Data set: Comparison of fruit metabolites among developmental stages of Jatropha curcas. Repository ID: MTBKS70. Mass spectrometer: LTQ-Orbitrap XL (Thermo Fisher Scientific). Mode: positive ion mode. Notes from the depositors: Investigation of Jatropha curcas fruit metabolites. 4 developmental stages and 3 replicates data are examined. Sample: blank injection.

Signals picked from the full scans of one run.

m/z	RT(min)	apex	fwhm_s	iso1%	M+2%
415.198	35.89	4.2e4	19	-	-
415.448	35.89	4.1e4	15	-	-
343.258	35.89	1.8e4	31	-	-
235.186	35.93	4.8e4	35	-	-
235.175	35.93	4.7e4	22	-	-
329.214	35.93	4.0e4	24	-	-
390.303	35.93	2.4e4	22	-	-
329.268	35.93	2.1e4	144	-	-
385.199	35.93	2.0e4	94	-	-
269.175	35.93	1.6e4	18	-	-
762.528	35.96	2.8e4	120	44	-
235.191	35.96	2.2e4	76	-	-
364.251	35.96	1.9e4	15	-	-
183.174	35.96	1.7e4	17	-	-
1347.420	35.96	1.7e4	27	-	-
337.235	35.96	1.6e4	17	-	-
429.217	35.99	5.1e4	9	28	-
415.699	36.02	2.0e4	31	-	-
541.950	36.05	2.1e4	13	-	-
350.290	36.08	4.9e4	31	-	-
311.204	36.08	1.7e4	31	-	-
266.218	36.11	3.1e4	7	-	-
188.737	36.11	2.0e4	58	-	-
577.601	36.11	1.8e4	13	-	-
212.118	36.11	1.7e4	64	-	-
322.295	36.13	4.9e4	31	-	-
271.180	36.13	4.6e4	10	-	-
267.230	36.13	3.2e4	22	-	-
266.242	36.13	3.0e4	8	-	-
307.989	36.13	2.3e4	17	-	-
173.157	36.13	1.8e4	14	-	-
378.249	36.13	1.7e4	63	-	-
345.272	36.13	1.7e4	41	-	-
249.221	36.16	5.8e4	24	-	-
249.184	36.16	5.1e4	15	-	-
271.193	36.16	5.0e4	20	-	-
156.605	36.16	3.2e4	8	-	-
268.179	36.16	2.8e4	10	-	-
349.131	36.16	2.3e4	17	-	-
573.487	36.16	1.8e4	25	-	-
